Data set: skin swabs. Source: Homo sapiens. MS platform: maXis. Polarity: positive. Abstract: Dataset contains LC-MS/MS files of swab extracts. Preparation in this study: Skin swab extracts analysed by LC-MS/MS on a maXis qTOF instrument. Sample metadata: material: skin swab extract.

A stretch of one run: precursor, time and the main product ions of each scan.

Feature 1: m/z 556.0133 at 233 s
554.247;31%
550.867;9%
390.273;8%
365.155;8%
332.202;9%
309.186;8%
265.165;13%
245.152;9%
230.142;8%
221.140;15%
215.138;9%
193.054;8%
177.111;76%
169.088;8%
168.108;13%
155.097;8%
134.090;15%
133.086;100%
124.078;9%
117.094;10%
103.040;9%
89.058;18%

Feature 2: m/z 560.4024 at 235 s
560.396;100%
543.366;83%
509.183;26%
499.233;23%
467.304;25%
466.496;29%
416.280;25%
396.206;36%
371.223;24%
315.136;22%
288.189;22%
263.179;32%
199.057;25%
177.106;21%
163.074;20%
161.122;29%
155.101;31%
133.089;22%
126.089;28%
117.088;24%
116.012;32%
103.078;29%

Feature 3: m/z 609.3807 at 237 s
609.380;100%
607.372;6%
605.367;6%
579.684;5%
512.847;5%
371.077;5%
353.180;5%
295.173;7%
265.162;13%
251.153;6%
243.150;11%
221.141;20%
220.108;5%
177.114;60%
175.098;5%
173.079;5%
168.110;7%
155.095;5%
133.085;78%
131.074;9%
89.060;27%
87.039;6%

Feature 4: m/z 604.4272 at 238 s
604.430;100%
602.418;18%
596.348;12%
587.407;25%
575.131;18%
536.963;16%
529.365;15%
383.263;13%
374.238;13%
345.872;19%
336.265;14%
294.163;12%
259.180;16%
250.173;14%
248.154;12%
235.152;12%
177.097;12%
159.106;19%
147.101;24%
133.084;20%
102.056;16%
101.058;14%

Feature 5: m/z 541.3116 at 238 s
524.336;20%
518.998;25%
476.284;20%
456.138;20%
442.991;29%
442.479;24%
429.190;19%
371.185;20%
350.181;33%
347.699;27%
321.932;28%
310.327;25%
284.214;29%
281.098;32%
249.152;19%
237.078;37%
223.153;29%
222.138;27%
193.048;100%
187.093;32%
139.071;32%
130.972;24%

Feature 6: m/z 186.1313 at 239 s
186.132;93%
181.130;5%
165.116;5%
164.155;5%
163.114;100%
146.119;5%
145.104;31%
128.090;5%
127.982;8%
127.096;15%
117.980;5%
117.940;5%
99.062;5%

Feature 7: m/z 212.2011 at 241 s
212.204;100%
195.114;5%
172.956;14%
167.069;18%
155.143;31%
125.984;13%
124.013;15%
91.057;16%
89.062;16%

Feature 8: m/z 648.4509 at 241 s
648.452;100%
646.416;22%
631.413;22%
485.319;12%
425.183;14%
367.206;14%
337.258;13%
336.132;11%
309.211;15%
307.234;16%
307.160;17%
277.154;17%
251.155;15%
187.029;16%
177.114;15%
161.129;13%
147.101;28%
134.087;12%
133.087;18%
117.057;14%
103.080;15%
89.059;15%

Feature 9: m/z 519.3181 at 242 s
511.279;10%
503.307;10%
441.269;8%
397.240;11%
371.226;14%
283.175;10%
222.148;9%
221.141;31%
220.128;9%
203.125;16%
199.125;25%
195.119;10%
178.118;13%
177.113;68%
167.111;9%
166.089;17%
142.094;11%
134.091;13%
133.086;85%
102.067;31%
95.049;12%
89.058;100%

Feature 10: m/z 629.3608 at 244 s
558.296;31%
453.738;30%
389.190;31%
388.214;40%
384.149;40%
328.143;41%
325.156;47%
301.182;30%
281.098;67%
279.193;31%
266.172;92%
266.142;33%
245.175;43%
244.191;30%
241.200;32%
237.077;39%
199.124;39%
193.047;62%
178.115;37%
177.109;50%
155.096;31%
133.086;100%

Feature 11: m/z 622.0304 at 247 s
622.033;100%
608.950;7%
607.584;5%
558.024;5%
541.204;6%
477.988;11%
455.996;6%
438.238;5%
373.968;5%
372.967;7%
346.965;5%
333.181;5%
291.911;5%
290.925;5%
283.122;5%
254.909;5%
248.921;6%
247.938;8%
233.138;11%
221.144;6%
175.096;5%
133.088;8%

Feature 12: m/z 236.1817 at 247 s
236.180;20%
227.226;21%
226.215;20%
219.100;7%
189.129;8%
189.085;6%
185.090;12%
184.172;6%
179.148;6%
177.956;8%
172.119;12%
171.114;100%
167.119;5%
145.097;7%
141.104;7%
126.077;6%
123.115;8%
117.057;6%
109.052;9%
101.061;7%
99.120;7%
95.085;7%

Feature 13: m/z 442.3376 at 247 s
440.283;61%
426.323;38%
425.311;100%
424.226;31%
409.276;26%
403.030;32%
387.244;36%
368.281;27%
353.222;49%
351.108;35%
329.180;35%
256.126;40%
253.051;45%
228.121;37%
209.159;38%
207.134;32%
193.145;30%
191.094;33%
175.124;38%
159.114;42%
149.026;42%
133.088;33%

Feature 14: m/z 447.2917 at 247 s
447.292;100%
445.266;12%
445.241;5%
439.260;7%
433.216;9%
433.186;5%
432.299;6%
405.144;6%
395.134;8%
389.242;6%
367.255;6%
333.950;5%
235.112;6%
228.143;5%
219.127;6%
216.005;6%
211.182;6%
177.114;9%
158.960;6%
129.090;7%
89.055;7%
85.066;8%

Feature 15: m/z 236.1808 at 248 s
227.218;6%
226.218;19%
219.180;8%
219.098;6%
190.963;6%
189.050;7%
183.154;6%
173.124;11%
172.118;4%
171.113;100%
142.110;6%
100.076;8%

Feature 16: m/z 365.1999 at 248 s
349.223;17%
348.218;100%
348.140;17%
346.197;22%
332.098;23%
329.174;18%
321.193;27%
303.193;35%
301.192;37%
265.110;20%
261.104;23%
259.130;33%
241.161;21%
233.072;20%
217.085;29%
209.110;17%
195.066;17%
187.108;21%
177.088;17%
175.119;18%
154.077;17%
111.079;18%

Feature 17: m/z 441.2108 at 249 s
441.217;100%
439.281;16%
425.308;23%
406.144;14%
403.049;14%
380.331;15%
325.126;17%
308.203;14%
280.692;16%
269.140;17%
227.086;15%
224.159;22%
205.104;14%
189.117;17%
175.126;17%
170.122;16%
147.096;13%
140.066;28%
131.069;16%
117.094;24%
103.039;15%
83.021;22%

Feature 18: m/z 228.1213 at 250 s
217.117;100%
214.936;91%
204.968;75%
186.184;35%

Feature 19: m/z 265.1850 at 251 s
265.186;42%
260.154;11%
246.143;19%
244.130;10%
240.154;14%
227.216;17%
226.216;100%
203.182;10%
200.170;10%
191.157;11%
189.146;12%
185.091;28%
183.172;21%
174.096;14%
171.110;56%
170.107;33%
169.097;8%
139.090;8%
134.069;8%
96.088;11%
95.086;22%
80.948;9%

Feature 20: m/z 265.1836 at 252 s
265.180;24%
229.812;6%
227.217;59%
226.849;8%
226.214;100%
218.937;17%
214.152;23%
197.152;20%
186.097;35%
185.092;42%
182.114;22%
171.116;52%
167.996;30%
155.115;42%
119.096;29%
95.085;19%

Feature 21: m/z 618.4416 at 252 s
618.440;100%
616.269;23%
609.919;21%
601.437;18%
562.956;15%
540.010;18%
420.971;16%
411.972;15%
375.231;16%
337.215;15%
295.187;19%
289.948;17%
285.858;16%
276.159;19%
247.130;16%
218.101;16%
205.140;35%
147.116;20%
145.086;18%
141.087;22%
133.093;18%
103.080;17%

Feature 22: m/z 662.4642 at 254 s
662.460;100%
660.448;14%
660.344;12%
646.453;24%
560.683;18%
557.156;14%
511.596;12%
452.207;13%
432.240;18%
359.203;13%
358.202;15%
343.198;12%
295.154;12%
288.035;17%
287.066;13%
262.161;14%
233.076;11%
214.098;12%
198.133;13%
166.089;16%
161.120;13%
114.089;17%

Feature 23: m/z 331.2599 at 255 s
331.261;100%
315.204;3%
311.216;8%
304.186;4%
291.098;5%
275.129;14%
249.222;9%
234.139;11%
229.160;8%
218.089;7%
217.092;14%
215.139;9%
214.202;11%
213.205;23%
212.203;74%
201.093;13%
163.075;9%
146.077;8%
145.087;9%

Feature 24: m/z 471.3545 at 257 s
471.353;95%
468.798;4%
453.339;4%
453.272;5%
453.138;5%
414.350;4%
411.209;5%
399.232;4%
380.236;5%
353.300;38%
352.295;100%
310.356;5%
296.040;5%
281.259;4%
281.044;4%
272.160;6%
253.139;6%
226.218;17%
208.026;5%
176.094;6%
107.066;5%
89.062;6%

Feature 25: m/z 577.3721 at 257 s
574.310;13%
542.299;12%
464.255;15%
360.702;11%
359.220;100%
358.843;13%
301.098;15%
299.160;15%
292.122;21%
266.161;11%
262.945;11%
256.123;11%
228.118;25%
209.115;14%
196.079;18%
193.051;34%
178.118;12%
133.089;28%
124.078;15%
117.091;20%
101.097;12%
89.060;27%

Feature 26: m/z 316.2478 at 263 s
314.311;23%
301.277;18%
300.205;34%
299.235;27%
299.201;100%
298.277;23%
297.267;42%
279.168;18%
271.208;31%
254.195;13%
253.208;11%
253.186;20%
251.024;36%
227.219;25%
209.116;37%
187.118;18%
183.127;29%
183.080;29%
149.062;21%
131.086;25%
123.120;39%
97.101;33%

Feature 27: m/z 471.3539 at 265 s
471.352;100%
469.302;7%
469.233;4%
453.360;4%
435.287;4%
418.116;4%
370.260;5%
359.285;4%
295.218;7%
289.713;4%
271.162;4%
261.148;4%
253.089;4%
246.145;9%
228.137;5%
227.221;7%
226.217;52%
177.104;5%
171.113;48%
143.120;4%
89.058;4%
88.078;6%

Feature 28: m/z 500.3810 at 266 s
500.386;100%
484.372;30%
484.315;13%
483.357;80%
482.349;15%
452.341;14%
441.181;16%
439.241;14%
401.273;15%
397.692;18%
308.121;22%
243.158;14%
237.084;21%
228.121;18%
205.146;14%
202.112;13%
188.126;28%
175.145;18%
175.130;19%
117.089;19%
101.061;20%
89.046;14%

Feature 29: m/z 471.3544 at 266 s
471.358;100%
455.325;9%
453.372;11%
444.069;14%
437.477;14%
394.118;8%
390.961;8%
376.251;12%
357.196;12%
354.268;10%
327.106;10%
324.183;8%
283.158;9%
271.187;15%
266.141;12%
226.217;76%
209.118;21%
177.115;9%
176.129;11%
172.118;14%
171.114;70%
103.064;9%

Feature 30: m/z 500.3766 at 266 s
500.379;70%
498.789;21%
494.939;23%
484.367;34%
483.349;100%
463.143;20%
426.785;25%
373.787;26%
359.658;22%
343.259;23%
287.267;25%
276.997;21%
270.147;33%
233.180;41%
213.159;24%
193.051;23%
177.114;27%
175.130;28%
171.115;23%
133.109;24%
126.097;20%
117.090;88%

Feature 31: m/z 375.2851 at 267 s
375.283;100%
373.200;20%
373.131;9%
358.257;17%
358.208;9%
336.218;7%
333.219;10%
329.102;9%
321.216;9%
319.088;12%
295.227;8%
255.252;7%
229.120;11%
227.221;20%
226.219;58%
215.141;9%
205.080;13%
179.106;8%
171.121;9%
161.053;10%
109.099;8%
103.075;16%

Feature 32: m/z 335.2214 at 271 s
317.209;45%
308.221;26%
307.230;44%
299.209;12%
290.214;22%
289.213;100%
273.237;23%
272.208;17%
271.202;53%
262.226;16%
261.221;33%
259.215;14%
255.234;15%
244.217;18%
243.213;55%
197.128;33%
191.109;17%
187.145;15%
183.118;17%
173.131;37%
169.126;15%
159.117;26%

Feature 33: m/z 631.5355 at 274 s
605.335;6%
515.268;4%
373.271;4%
345.268;11%
302.265;5%
288.275;21%
287.270;100%
270.239;7%
255.083;5%
237.076;7%
226.216;79%
215.135;6%
193.050;4%
177.114;12%
149.018;4%

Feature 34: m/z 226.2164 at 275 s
226.220;100%
189.166;11%
169.086;15%
163.169;3%
129.050;6%

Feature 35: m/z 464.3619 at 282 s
464.357;100%
450.343;5%
450.280;4%
446.164;4%
421.125;5%
363.819;5%
349.240;5%
305.155;4%
301.121;4%
296.165;5%
289.147;4%
288.251;7%
271.238;5%
270.244;14%
250.164;11%
248.116;4%
237.119;5%
162.110;8%
146.079;9%
133.090;6%
127.011;4%
103.076;8%

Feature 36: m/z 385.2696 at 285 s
385.267;35%
369.065;25%
349.206;19%
345.175;10%
313.146;16%
304.061;20%
303.203;12%
295.234;24%
285.189;11%
266.245;18%
258.240;16%
249.184;15%
227.216;48%
227.196;54%
226.213;100%
195.099;19%
174.137;16%
140.058;13%
129.050;16%
106.085;11%
89.063;25%
83.072;27%

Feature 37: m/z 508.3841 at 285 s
508.383;100%
505.326;37%
502.320;22%
500.348;34%
493.333;23%
451.014;31%
431.310;24%
360.143;23%
347.667;26%
341.197;32%
334.138;25%
314.187;25%
282.184;37%
280.186;24%
270.241;28%
242.242;20%
217.113;39%
209.135;20%
191.128;21%
163.079;25%
133.102;37%
89.060;27%

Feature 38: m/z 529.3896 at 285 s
529.382;86%
527.325;42%
523.224;40%
492.414;45%
466.148;38%
465.949;39%
427.127;51%
393.882;43%
297.170;41%
219.164;46%
212.234;64%
198.095;68%
191.070;37%
177.112;68%
171.139;52%
163.103;49%
139.048;41%
133.084;100%
103.074;87%
90.070;43%
89.061;37%
85.035;40%

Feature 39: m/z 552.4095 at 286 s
552.410;100%
549.357;14%
530.314;16%
508.834;17%
472.355;15%
346.204;15%
345.205;31%
342.199;14%
338.209;20%
334.215;14%
256.257;24%
245.132;14%
243.150;15%
230.137;23%
228.117;27%
224.072;16%
223.136;14%
207.127;17%
201.168;16%
173.082;14%
139.113;14%
117.085;27%

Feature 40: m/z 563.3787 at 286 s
563.373;100%
561.344;11%
483.357;10%
445.260;7%
416.224;7%
386.125;9%
361.140;9%
345.218;12%
300.072;7%
299.137;11%
293.161;8%
285.135;8%
264.163;9%
253.030;8%
228.121;35%
215.176;7%
212.986;7%
177.112;8%
163.145;11%
133.092;8%
121.081;10%
110.041;11%

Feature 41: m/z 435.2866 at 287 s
435.283;100%
425.270;5%
418.228;5%
412.184;5%
399.270;4%
396.223;5%
359.225;4%
311.108;4%
263.166;5%
248.033;5%
235.163;4%
228.116;7%
190.110;5%
189.017;4%
171.054;5%
153.128;6%
140.051;9%
139.052;4%
114.086;4%
113.061;5%
107.074;4%
82.951;4%

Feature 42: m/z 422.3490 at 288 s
422.348;100%
420.369;18%
420.330;27%
413.271;6%
403.279;4%
395.145;6%
377.135;5%
367.179;5%
340.233;4%
330.298;29%
305.170;8%
295.195;6%
286.271;17%
272.261;5%
243.045;7%
241.048;6%
226.257;11%
219.877;4%
198.055;6%
191.129;4%
117.054;5%
105.059;12%

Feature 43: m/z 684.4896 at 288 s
684.489;100%
682.033;3%
657.415;3%
588.434;3%
550.299;4%
470.287;8%
429.120;4%
386.224;3%
385.088;5%
361.182;4%
360.219;4%
359.219;9%
359.179;4%
347.219;3%
346.206;10%
345.199;19%
341.206;5%
270.235;4%
234.132;3%
193.050;4%
155.101;3%
89.060;4%

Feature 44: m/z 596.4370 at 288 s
596.446;100%
594.309;31%
593.347;38%
588.407;45%
519.223;33%
459.219;31%
430.048;32%
419.348;39%
345.205;34%
249.186;29%
243.076;29%
232.126;37%
228.138;40%
206.054;37%
179.126;44%
177.110;77%
147.055;45%
146.080;30%
133.087;61%
101.057;29%
89.059;48%
87.044;55%

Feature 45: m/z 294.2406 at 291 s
294.244;100%
277.179;15%
275.199;10%
222.765;6%
218.119;22%
194.890;3%
149.066;19%
125.125;27%
115.074;17%

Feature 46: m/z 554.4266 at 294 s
554.426;100%
552.417;4%
536.398;2%
536.095;2%
485.654;3%
462.391;4%
462.357;2%
435.182;2%
412.283;2%
375.330;3%
374.327;4%
330.292;2%
300.307;2%
286.278;3%
256.269;2%
254.217;2%
242.251;2%
226.253;2%
193.074;2%
178.109;3%
145.086;2%
134.091;3%

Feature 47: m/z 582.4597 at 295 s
582.457;100%
580.398;3%
539.149;3%
433.374;7%
432.370;14%
424.179;3%
393.065;3%
388.343;13%
375.213;5%
372.362;4%
354.225;3%
347.653;3%
344.312;4%
337.140;3%
282.281;3%
256.266;6%
241.184;3%
238.253;4%
191.128;3%
142.093;3%
133.087;3%
125.100;3%

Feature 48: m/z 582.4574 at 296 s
582.456;100%
580.363;4%
523.275;3%
520.122;3%
432.367;10%
399.273;3%
389.347;4%
388.340;8%
378.962;4%
359.748;4%
355.210;4%
354.231;4%
351.220;5%
328.212;3%
265.171;3%
263.154;3%
237.077;5%
206.062;6%
191.132;3%
177.111;4%
147.100;7%
133.081;7%

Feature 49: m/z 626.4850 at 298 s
626.489;100%
624.410;10%
623.076;6%
623.029;15%
584.337;6%
538.963;6%
476.396;16%
462.282;6%
432.377;11%
388.345;26%
371.224;8%
333.210;7%
311.131;9%
237.077;10%
221.086;7%
206.059;8%
199.126;7%
184.964;6%
177.106;11%
133.088;12%
99.042;7%
89.057;11%

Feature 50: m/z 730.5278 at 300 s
730.528;100%
726.382;9%
707.444;6%
545.358;6%
435.270;6%
429.225;6%
427.722;10%
413.207;7%
385.094;8%
375.222;7%
331.178;9%
309.183;6%
299.223;6%
281.112;6%
273.098;8%
261.159;6%
241.106;7%
238.106;6%
165.083;7%
160.039;9%
133.085;11%
116.952;8%

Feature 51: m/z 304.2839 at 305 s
304.286;100%
287.216;8%
287.161;5%
284.295;4%
269.200;6%
266.198;4%
257.265;8%
257.155;4%
256.262;16%
242.248;3%
229.180;4%
225.052;8%
173.102;4%
129.048;1%
105.075;6%

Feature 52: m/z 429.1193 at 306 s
429.121;100%
427.218;8%
426.245;7%
425.190;7%
412.194;6%
387.167;8%
387.096;7%
386.095;14%
385.087;53%
382.150;8%
377.179;8%
365.151;9%
364.145;16%
341.060;21%
305.104;16%
300.156;7%
254.246;6%
228.124;8%
193.051;42%
185.115;6%
177.947;6%
124.998;6%

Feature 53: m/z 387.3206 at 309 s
387.324;100%
385.233;27%
370.266;45%
365.155;33%
364.149;45%
344.140;32%
343.255;32%
341.129;26%
325.253;86%
255.258;44%
254.245;86%
226.212;30%
222.124;32%
216.097;32%
207.100;31%
193.053;54%
192.112;40%
155.025;33%
149.023;30%
129.071;46%
95.088;27%
93.068;42%

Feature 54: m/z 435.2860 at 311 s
435.286;100%
433.331;4%
433.283;6%
419.274;4%
418.301;4%
418.274;6%
418.218;6%
417.272;12%
417.238;8%
383.246;6%
341.171;4%
325.245;5%
318.188;5%
303.117;5%
282.144;5%
241.192;6%
228.117;5%
181.112;5%
153.089;5%
139.049;4%
121.042;9%
120.089;5%

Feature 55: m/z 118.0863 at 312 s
118.559;4%
118.108;16%
118.085;100%

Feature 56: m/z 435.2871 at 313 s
435.285;100%
433.279;12%
418.273;9%
417.270;38%
417.216;19%
416.212;17%
342.138;9%
340.154;11%
281.137;9%
279.233;10%
270.131;12%
253.964;11%
252.163;8%
193.121;8%
139.047;8%
136.082;12%
135.079;16%
121.035;10%
120.089;14%
119.085;41%
93.046;10%
89.059;10%

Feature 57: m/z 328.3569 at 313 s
328.357;100%
326.340;2%
323.234;4%
311.159;2%
309.265;2%
295.186;2%
283.171;2%
281.255;2%
259.207;3%
251.202;2%
247.093;1%
241.157;1%
235.202;3%
228.202;1%
227.198;2%
226.222;5%
218.199;3%
214.146;3%
144.943;2%
143.011;3%
127.093;2%
85.077;2%

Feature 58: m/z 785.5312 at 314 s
437.193;16%
372.328;17%
371.325;79%
269.267;15%
268.263;100%

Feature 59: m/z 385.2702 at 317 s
385.272;20%
383.172;4%
305.276;4%
204.104;5%
203.102;44%
187.089;4%
186.096;19%
185.092;100%
175.110;9%

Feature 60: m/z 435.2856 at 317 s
435.286;100%
433.258;5%
418.276;11%
417.279;29%
416.348;6%
416.212;4%
380.996;5%
318.164;6%
313.252;5%
309.253;5%
228.124;4%
207.092;5%
188.128;4%
187.109;5%
185.145;6%
181.154;4%
162.065;4%
159.122;5%
151.100;6%
121.067;8%
121.040;5%
119.086;6%

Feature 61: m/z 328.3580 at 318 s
328.357;100%
326.339;2%
326.304;1%
311.259;1%
311.223;1%
310.245;2%
309.299;1%
309.254;19%
294.244;1%
291.067;1%
255.209;1%
235.170;1%
227.219;1%
226.216;1%
195.140;3%
171.102;2%
145.098;2%
139.110;1%
127.086;2%
125.097;1%
99.114;1%
98.986;1%

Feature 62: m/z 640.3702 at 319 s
640.370;14%
638.416;11%
620.729;11%
562.415;26%
561.411;54%
560.409;100%
396.065;11%
368.119;13%
353.160;11%
341.116;14%
338.102;16%
302.077;11%
280.063;18%
246.111;11%
214.097;11%
182.061;12%
161.079;12%
133.085;24%
103.137;13%
101.062;13%
91.065;17%
89.062;18%

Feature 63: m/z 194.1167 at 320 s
177.128;12%
169.980;39%
147.116;60%
131.951;100%
129.020;71%
